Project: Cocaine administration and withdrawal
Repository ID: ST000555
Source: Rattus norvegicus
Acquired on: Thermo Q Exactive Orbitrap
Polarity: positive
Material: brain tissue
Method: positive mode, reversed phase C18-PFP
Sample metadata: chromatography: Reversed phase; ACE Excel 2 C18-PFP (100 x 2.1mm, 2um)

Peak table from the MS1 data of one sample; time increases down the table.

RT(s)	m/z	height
176	799.5	5.3e5
176	432.3	4.3e5
176	734.6	1.8e5
176	612.4	1.8e5
177	798.9	1.3e6
177	479.9	5.2e5
177	599.0	3.8e5
177	591.7	1.6e5
177	638.6	3.2e5
177	511.1	1.4e5
178	910.2	1.5e5
178	723.7	1.6e5
178	682.7	4.2e5
178	546.5	3.3e5
178	708.8	3.0e5
178	909.9	2.4e5
178	531.9	1.2e5
179	683.0	6.3e5
179	600.7	1.3e5
179	596.1	2.6e6
179	794.3	1.2e6
179	477.0	4.2e5
179	214.1	2.6e5
179	583.4	1.7e5
180	590.3	3.5e5
180	729.1	3.4e5
180	786.6	2.5e5
180	971.7	1.6e5
180	786.3	2.6e5
180	595.3	2.3e5
180	905.1	1.6e5
180	744.1	2.7e5
180	237.2	1.3e5
181	679.4	6.1e5
181	558.2	2.7e5
181	743.7	2.2e5
181	543.6	2.1e5
181	905.8	1.2e5
181	754.5	1.2e6
181	603.7	6.2e5
181	673.5	1.8e5
182	767.6	1.0e6
182	958.9	3.6e5
182	95.5	1.5e5
182	959.2	4.6e5
182	639.8	4.2e5
182	96.0	4.1e5
182	770.5	3.6e5
182	641.4	2.1e5
182	548.6	1.3e5
182	771.0	7.6e5
182	617.0	2.1e5
182	959.6	1.8e5
182	591.7	1.5e5
182	641.9	1.4e5
183	736.3	6.3e5
183	589.1	2.3e5
183	609.1	1.8e5
183	742.0	1.5e5
184	476.3	3.7e5
184	650.9	1.3e5
185	753.3	1.5e5
185	761.5	1.7e6
185	609.5	7.9e5
185	813.2	3.6e5
185	760.8	2.3e5
185	732.8	4.8e5
185	160.2	3.4e5
185	376.1	1.7e5
185	651.1	1.4e5
186	732.5	3.2e5
186	586.2	2.2e5
186	976.3	1.8e5
186	828.8	1.6e5
186	139.2	5.4e5
186	822.7	2.8e5
186	811.6	2.0e5
186	814.5	1.2e5
186	786.0	1.2e5
187	234.1	3.2e6
187	217.1	2.2e6
187	810.9	4.2e5
187	662.7	3.7e5
187	449.6	2.8e5
187	239.1	2.4e5
187	649.2	1.9e5
187	455.0	1.6e5
187	758.0	1.3e6
187	606.6	5.7e5
187	757.2	1.5e5
187	726.6	1.5e5
188	716.2	3.7e5
188	752.1	2.3e5
188	895.0	3.3e5
188	716.0	2.7e5
188	597.0	1.6e5
189	720.5	1.4e5
189	719.8	1.9e5
190	720.1	2.8e5
190	520.3	3.5e5
190	815.6	1.5e5
191	901.7	2.5e5
191	601.7	1.5e5
191	721.9	4.9e5
191	902.1	4.5e5
191	763.1	1.5e5
191	764.2	1.3e5
192	236.0	8.9e5
192	159.1	2.7e5
192	218.8	1.9e5
193	719.1	6.2e5
193	898.6	5.7e5
193	599.4	2.1e5
194	994.7	1.7e5
194	892.6	1.2e5
195	192.1	1.9e5
196	564.3	2.7e5
198	151.2	1.5e6
199	150.2	1.7e5
202	608.3	1.7e5
202	313.2	1.3e5
202	186.1	2.2e5
202	95.6	2.0e5
203	817.7	2.0e5
203	817.0	1.6e5
204	204.1	2.6e5
205	470.0	3.4e5
205	453.4	2.7e5
205	475.4	1.3e5
205	130.2	1.3e5
207	448.8	1.4e5
207	652.3	1.3e5
207	199.0	2.3e6
207	182.2	2.2e6
207	180.3	1.1e6
207	377.7	7.3e5
207	203.1	5.3e5
207	767.3	3.1e5
207	737.5	2.6e5
207	596.0	1.7e5
207	597.9	1.5e5
207	383.9	1.3e5
208	181.2	7.5e6
208	198.0	7.4e6
208	360.6	9.8e5
208	737.9	3.6e5
208	135.2	3.4e5
208	594.9	2.4e5
208	382.9	2.4e5
208	596.9	2.3e5
208	376.8	2.0e5
208	884.2	2.0e5
208	708.5	1.5e5
208	850.0	2.4e5
208	594.0	1.8e5
208	767.8	1.6e5
208	359.8	1.4e5
208	197.4	1.5e6
211	389.3	1.3e5
211	357.3	2.2e5
214	853.1	1.3e5
215	379.3	2.9e5
216	95.7	2.5e5
219	401.3	2.4e5
219	280.3	1.9e5
221	298.2	1.5e5
221	183.0	1.4e5
221	150.1	5.1e6
221	151.2	1.3e6
221	298.9	5.9e5
221	167.0	5.5e5
221	300.0	2.9e5
221	168.2	2.0e5
221	172.1	1.6e5
222	181.9	4.1e5
222	297.9	1.3e5
223	423.3	2.5e5
224	180.1	6.8e5
224	163.2	2.1e5
224	852.3	1.4e5
224	118.2	3.1e5
226	445.4	2.8e5
226	848.7	2.1e5
227	243.1	3.5e5
227	171.2	1.9e6
227	341.0	1.5e5
229	467.4	2.4e5
231	320.0	4.1e5
231	318.2	1.8e5
231	303.2	1.3e5
231	319.0	8.4e5
231	301.2	4.3e5
231	603.9	3.9e5
231	603.0	3.8e5
231	96.0	3.6e5
231	302.2	3.2e5
231	300.4	1.7e5
231	324.3	1.4e5
232	489.3	1.8e5
234	511.4	2.4e5
235	212.0	1.8e5
235	147.0	1.6e5
236	533.5	2.5e5
236	220.0	1.6e5
238	95.7	1.8e5
238	366.3	1.0e6
239	555.5	1.8e5
240	96.8	2.2e6
241	577.4	1.6e5
241	957.2	1.3e5
243	102.2	3.8e5
243	186.1	2.6e5
244	195.9	2.6e5
245	212.1	4.1e5
245	139.2	3.1e5
245	195.1	2.0e5
245	213.0	1.3e5
245	621.5	1.9e5
245	211.4	1.9e5
246	96.0	5.0e5
246	846.0	1.6e5
246	840.7	2.4e5
246	846.5	1.9e5
246	95.5	1.4e5
246	913.9	1.2e5
247	908.3	2.0e5
247	643.5	1.4e5
249	665.5	1.5e5
249	810.8	1.3e5
250	811.8	2.1e5
250	806.0	1.6e5
250	464.5	1.7e5
251	869.8	1.3e5
252	932.4	3.6e5
252	864.8	1.8e5
252	933.9	1.5e5
252	937.9	1.4e5
252	870.8	1.3e5
253	999.5	1.8e5
253	493.9	2.1e5
255	508.5	2.0e5
256	977.9	3.8e5
256	198.1	2.3e5
256	966.8	2.0e5
256	966.1	1.3e5
256	977.4	5.2e5
256	972.1	4.3e5
256	181.1	3.4e5
256	966.4	3.3e5
256	523.2	2.2e5
256	979.4	1.8e5
256	987.4	1.3e5
257	537.9	1.8e5
259	552.6	2.6e5
260	567.2	1.8e5
261	581.9	1.6e5
262	914.9	2.5e5
262	920.2	2.1e5
262	976.8	1.4e5
262	596.6	1.4e5
262	982.3	1.3e5
263	914.6	1.5e5
264	611.3	1.5e5
264	626.0	1.3e5
265	982.5	1.2e5
268	242.0	1.7e6
268	225.2	7.9e5
268	256.6	4.2e5
268	247.1	1.2e5
269	256.0	1.4e5
269	226.1	8.5e5
269	227.1	2.7e5
269	209.2	2.6e5
269	199.0	3.6e5
269	95.7	2.2e5
281	256.0	5.3e5
281	239.2	2.1e5
282	95.4	1.8e5
283	158.2	5.5e5
284	396.0	2.0e5
286	279.2	2.2e5
289	958.5	1.3e5
289	96.0	3.3e5
289	987.3	1.2e5
291	225.2	4.1e5
292	95.4	2.2e5
294	404.9	1.3e5
294	374.9	1.4e5
296	209.2	4.9e5
297	195.9	1.2e5
298	468.1	3.2e5
298	473.5	1.2e5
300	165.0	1.3e5
303	330.1	1.6e5
303	306.2	6.9e6
303	289.1	8.8e5
303	311.3	6.4e5
303	288.5	2.8e5
303	217.0	1.5e5
304	145.2	1.4e5
304	90.1	3.9e5
305	540.1	3.2e5
305	341.9	2.9e5
305	196.8	1.3e5
307	246.1	2.4e5
307	277.8	2.1e5
307	229.2	1.5e5
307	283.2	1.4e5
308	198.8	2.5e5
308	260.0	1.8e5
308	324.4	1.1e6
308	323.5	2.0e5
308	346.3	1.4e5
310	332.1	4.0e5
310	337.3	2.8e5
313	96.1	2.4e5
314	378.2	1.2e7
314	361.1	3.4e6
314	383.3	1.4e6
314	360.5	4.2e5
314	330.0	3.0e5
314	279.1	3.0e5
314	335.2	1.3e5
315	301.2	1.3e5
315	334.0	3.0e5
315	339.3	1.5e5
319	290.1	1.8e5
319	667.2	1.7e5
319	206.2	1.7e5
320	87.1	5.1e5
321	433.1	4.3e6
321	455.4	3.0e6
321	522.2	1.4e5
322	450.3	1.4e7
322	492.1	2.0e5
322	533.5	1.3e5
327	394.2	1.8e5
327	522.3	1.3e7
327	505.2	2.7e6
327	527.5	2.6e6
327	281.3	1.5e5
327	594.2	1.2e5
328	504.6	2.9e5
328	564.1	1.9e5
328	370.2	3.1e5
328	375.4	1.4e5
331	346.1	1.5e5
331	496.4	1.4e5
332	396.2	5.4e5
332	401.3	2.1e5
333	594.3	1.0e7
333	599.5	2.4e6
333	577.2	1.4e6
333	576.6	3.1e5
333	480.3	2.7e5
333	320.2	1.5e5
333	636.2	1.4e5
333	372.2	2.8e5
338	343.0	1.2e5
338	666.3	5.1e6
338	671.6	1.6e6
338	649.2	5.0e5
339	348.1	2.7e5
339	322.2	1.6e5
341	374.1	1.0e6
341	734.8	2.1e5
341	379.4	3.2e5
341	734.5	2.8e5
341	357.3	1.3e5
342	899.5	1.4e5
342	102.2	3.8e5
343	738.4	9.7e5
344	378.3	3.0e5
344	743.7	2.1e5
344	721.2	1.3e5
348	898.5	2.5e5
349	810.4	2.0e5
349	414.4	1.5e5
350	872.5	2.2e5
350	665.5	1.7e5
351	369.4	2.6e5
351	391.1	2.4e5
351	413.4	1.5e5
351	371.2	1.4e5
351	381.4	3.4e5
351	161.0	1.9e5
351	388.1	1.7e5
351	359.2	1.6e5
351	740.1	1.6e5
351	375.5	1.2e5
352	376.1	8.0e5
356	417.4	6.4e5
357	811.0	1.0e7
357	808.0	1.5e6
357	810.1	1.3e6
357	439.1	1.4e5
357	622.2	1.3e5
357	265.0	1.2e5
357	804.8	1.2e7
357	395.2	1.2e7
